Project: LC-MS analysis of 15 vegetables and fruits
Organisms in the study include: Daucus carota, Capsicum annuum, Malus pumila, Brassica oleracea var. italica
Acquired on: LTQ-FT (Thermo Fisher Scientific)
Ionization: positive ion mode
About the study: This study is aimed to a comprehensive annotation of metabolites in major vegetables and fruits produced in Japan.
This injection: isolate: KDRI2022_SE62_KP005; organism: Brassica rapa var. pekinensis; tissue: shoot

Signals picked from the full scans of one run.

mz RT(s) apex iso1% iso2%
664.228 900 1.1e4 - -
531.070 900 9.6e3 - -
271.000 900 6.1e3 - -
270.117 900 5.3e3 - -
304.150 900 4.8e3 - -
260.160 904 2.9e4 - -
198.185 904 1.0e4 - -
198.097 907 1.8e4 - -
397.055 907 1.3e4 - -
242.087 907 5.8e3 - -
304.248 910 7.9e3 - -
427.016 919 4.3e4 19 -
460.971 919 2.7e4 - -
607.078 919 2.1e4 - -
351.013 919 1.6e4 - -
329.006 919 1.3e4 - -
589.071 923 1.4e4 - -
603.068 923 1.4e4 - -
287.980 923 1.2e4 - -
325.209 923 8.4e3 - -
619.043 928 4.9e4 22 -
438.979 928 4.9e4 17 -
409.018 928 4.7e4 - -
310.112 928 3.8e4 - -
423.016 928 3.5e4 - -
282.082 928 1.2e4 - -
967.420 928 1.2e4 - -
615.032 928 9.8e3 - -
417.060 928 8.8e3 - -
265.121 928 6.6e3 - -
245.076 933 4.5e4 - -
437.972 933 3.2e4 - -
750.202 933 1.8e4 - -
380.974 933 9.6e3 - -
608.076 933 5.8e3 - -
193.034 936 2.4e4 - -
252.053 936 1.2e4 - -
847.065 936 7.6e3 - -
426.008 939 1.7e4 - -
573.106 939 6.3e3 - -
379.966 944 1.5e4 - -
216.123 944 6.5e3 - -
283.263 944 4.8e3 - -
256.081 956 2.5e4 - -
1120.599 962 7.7e3 - -
670.708 971 7.1e3 - -
410.036 980 6.4e3 - -
363.995 980 5.1e3 - -
359.056 980 5.1e3 - -
502.146 984 6.6e3 - -
959.675 988 8.9e3 - -
319.042 988 6.7e3 - -
509.368 988 5.8e3 - -
392.287 988 5.7e3 - -
293.008 992 2.1e4 - -
321.961 992 1.5e4 - -
612.643 992 1.5e4 - -
967.410 992 1.1e4 - -
368.003 996 9.9e3 - -
673.219 1000 2.2e4 - -
460.201 1000 2.0e4 - -
508.361 1000 1.8e4 - -
473.071 1000 1.2e4 - -
322.969 1000 1.0e4 - -
503.032 1000 6.3e3 - -
318.165 1002 6.5e3 - -
736.473 1002 5.5e3 - -
118.086 1002 4.8e3 - -
298.149 1006 2.0e4 - -
614.737 1006 1.9e4 - -
959.665 1006 8.3e3 - -
671.960 1009 1.3e4 - -
549.074 1009 7.4e3 - -
195.087 1009 5.9e3 - -
404.299 1012 8.8e3 - -
839.159 1019 5.8e3 - -
675.748 1023 1.9e4 - -
287.221 1023 1.2e4 - -
260.160 1030 5.6e3 - -
207.158 1030 5.0e3 - -
748.640 1034 1.1e4 - -
962.244 1034 1.0e4 - -
959.680 1040 6.7e3 - -
1120.614 1047 6.0e3 - -
429.238 1051 5.0e3 - -
967.413 1055 9.9e3 - -
177.039 1066 5.5e3 - -
736.442 1066 4.5e3 - -
322.106 1069 1.1e4 - -
959.669 1074 8.0e3 - -
306.081 1076 5.4e3 - -
839.159 1076 4.8e3 - -
675.747 1079 2.0e4 - -
310.112 1079 1.5e4 - -
270.037 1079 7.5e3 - -
846.072 1079 6.2e3 - -
232.081 1088 5.0e3 - -
130.050 1095 5.6e3 - -
614.737 1098 1.5e4 - -
610.566 1098 8.5e3 - -
454.084 1098 6.3e3 - -
1124.109 1098 5.5e3 - -
171.076 1101 1.1e4 - -
959.677 1101 7.4e3 - -
271.000 1101 6.8e3 - -
216.123 1105 6.3e3 - -
325.042 1117 4.8e3 - -
324.206 1134 3.3e4 - -
392.287 1137 4.7e3 - -
967.418 1141 8.2e3 - -
615.792 1141 7.3e3 - -
441.878 1147 4.7e3 - -
751.769 1164 6.1e3 - -
525.200 1164 5.1e3 - -
337.088 1171 8.2e3 - -
962.237 1175 8.2e3 - -
662.209 1182 9.0e3 - -
670.705 1182 6.0e3 - -
662.217 1185 9.0e3 - -
284.079 1185 5.6e3 - -
429.238 1185 4.7e3 - -
683.138 1185 4.5e3 - -
172.169 1188 7.1e3 - -
332.279 1191 4.5e3 - -
1124.112 1195 5.5e3 - -
826.260 1195 5.1e3 - -
562.952 1198 5.7e3 - -
487.177 1202 2.1e4 - -
244.092 1202 1.3e4 - -
145.049 1205 1.5e4 - -
363.155 1205 9.3e3 - -
223.063 1205 5.3e3 - -
362.143 1207 1.7e4 - -
163.060 1210 1.5e4 - -
219.133 1210 1.1e4 - -
297.082 1213 1.0e4 - -
967.419 1217 1.0e4 - -
962.244 1221 3.9e4 - -
612.645 1221 3.8e4 - -
614.737 1221 3.7e4 - -
748.639 1221 3.1e4 - -
671.961 1221 3.0e4 - -
615.788 1221 2.0e4 - -
610.567 1221 1.9e4 - -
959.669 1221 1.7e4 - -
839.160 1221 1.4e4 - -
749.421 1221 8.8e3 - -
962.234 1226 1.6e4 - -
670.703 1226 1.0e4 - -
165.054 1226 9.9e3 - -
210.060 1230 6.1e4 - -
193.034 1230 4.6e4 - -
438.979 1230 3.6e4 - -
437.971 1230 3.6e4 - -
230.990 1230 3.5e4 - -
473.176 1230 3.4e4 - -
256.129 1242 3.5e4 - -
524.196 1242 2.4e4 31 -
470.143 1242 1.5e4 - -
343.149 1246 3.3e4 - -
311.123 1246 1.5e4 - -
363.154 1251 2.5e4 - -
572.357 1251 1.1e4 - -
585.140 1251 7.9e3 - -
964.817 1255 1.3e4 - -
613.745 1264 9.1e3 - -
959.680 1264 7.7e3 - -
283.263 1267 5.5e3 - -
462.159 1270 1.7e4 - -
304.248 1270 8.4e3 - -
324.111 1270 4.7e3 - -
319.042 1273 8.2e3 - -
219.025 1280 5.5e3 - -
847.062 1285 8.0e3 - -
613.738 1291 1.2e4 - -
749.422 1293 6.3e3 - -
381.077 1295 8.8e3 - -
562.952 1295 7.5e3 - -
312.164 1298 2.0e4 - -
474.216 1303 1.4e4 - -
959.677 1303 1.1e4 - -
311.123 1303 9.9e3 - -
535.159 1303 8.1e3 - -
843.092 1308 2.3e4 - -
964.821 1308 1.9e4 - -
846.063 1308 1.3e4 85 -
171.076 1308 8.0e3 - -
748.641 1313 2.1e4 - -
380.299 1313 1.1e4 - -
308.079 1317 3.8e4 - -
651.112 1317 3.7e4 30 -
750.201 1317 2.8e4 - -
612.645 1317 2.4e4 - -
967.422 1317 1.5e4 - -
751.766 1317 8.5e3 - -
651.115 1321 3.4e4 32 -
412.179 1321 7.2e3 - -
263.196 1321 6.9e3 - -
418.315 1325 1.6e4 - -
294.154 1328 1.0e4 - -
